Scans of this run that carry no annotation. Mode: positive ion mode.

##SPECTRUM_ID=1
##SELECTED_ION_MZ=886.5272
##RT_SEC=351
Mass	relative abundance
419.210	8
331.163	9
324.249	22
323.246	100
321.230	38
303.220	8
279.221	24
277.206	8
221.130	8
177.105	35
133.081	80
131.066	8
89.056	36
87.041	11

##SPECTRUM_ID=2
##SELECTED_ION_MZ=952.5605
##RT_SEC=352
Mass	relative abundance
419.211	9
324.248	24
323.245	100
322.232	9
321.230	41
303.219	9
279.222	20
277.204	10
259.194	9
221.130	11
177.105	44
133.081	86
89.056	37
87.040	9

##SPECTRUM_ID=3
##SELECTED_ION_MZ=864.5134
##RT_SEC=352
Mass	relative abundance
339.238	11
327.188	11
324.248	14
323.245	57
322.233	17
321.229	73
303.219	15
279.222	13
277.205	18
259.196	18
177.106	51
133.081	100
131.065	11
89.056	45

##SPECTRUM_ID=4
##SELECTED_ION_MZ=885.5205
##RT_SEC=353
Mass	relative abundance
339.238	12
331.163	13
324.249	15
323.245	69
322.234	16
321.229	82
303.221	18
279.220	13
277.206	18
259.197	19
177.105	53
133.081	100
131.065	13
89.056	56

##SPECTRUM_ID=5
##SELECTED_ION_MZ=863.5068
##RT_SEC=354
Mass	relative abundance
861.482	13
331.163	14
324.250	11
323.245	45
322.234	19
321.230	75
303.220	17
283.163	11
277.206	23
259.195	22
221.129	13
177.106	40
133.081	100
89.056	51

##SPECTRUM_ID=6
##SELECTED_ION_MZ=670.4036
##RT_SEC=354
Mass	relative abundance
481.241	10
324.249	15
323.246	53
322.233	12
321.230	39
279.221	13
277.207	11
259.196	11
177.105	39
175.091	11
135.112	11
133.081	100
89.056	62
87.040	11

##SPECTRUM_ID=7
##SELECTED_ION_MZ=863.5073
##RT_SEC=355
Mass	relative abundance
375.187	11
339.240	15
323.245	34
322.234	19
321.230	77
303.219	18
277.206	22
259.195	22
221.132	16
177.105	49
175.090	11
133.081	100
89.056	40
87.041	12

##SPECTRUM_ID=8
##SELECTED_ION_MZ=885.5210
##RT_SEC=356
Mass	relative abundance
339.239	14
331.161	11
323.245	29
322.234	16
321.230	87
303.219	19
287.138	11
277.206	19
259.196	24
177.105	46
175.089	10
133.081	100
89.056	48
87.041	14

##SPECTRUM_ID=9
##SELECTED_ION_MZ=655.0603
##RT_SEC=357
Mass	relative abundance
653.306	10
525.267	9
323.245	20
322.233	9
321.230	44
277.207	13
259.194	15
177.106	33
161.122	12
152.115	11
133.081	100
131.068	9
89.056	54
87.040	15

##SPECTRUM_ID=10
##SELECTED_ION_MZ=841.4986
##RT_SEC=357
Mass	relative abundance
339.240	17
323.246	32
322.233	14
321.230	70
277.205	20
259.195	17
243.115	10
239.141	10
177.106	44
175.090	10
155.065	10
133.081	100
89.056	48
87.040	11

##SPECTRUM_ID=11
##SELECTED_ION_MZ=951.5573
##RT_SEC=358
Mass	relative abundance
949.530	25
948.519	14
339.241	22
324.249	19
323.246	87
322.233	16
321.231	61
277.206	21
259.196	18
221.130	16
177.106	60
133.081	100
89.056	50
87.040	15

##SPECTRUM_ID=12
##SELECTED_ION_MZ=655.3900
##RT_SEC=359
Mass	relative abundance
339.241	13
324.248	16
323.246	64
321.230	52
279.222	15
277.207	16
259.195	18
177.106	46
161.121	12
135.113	12
133.081	100
131.081	16
89.056	54
87.042	14

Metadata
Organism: Leptospira
Instrument: maXis
Method: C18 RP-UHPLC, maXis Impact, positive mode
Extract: 2.5 mL culture volume extracted
Medium: EMJH
Keywords: seed grants, leptospira
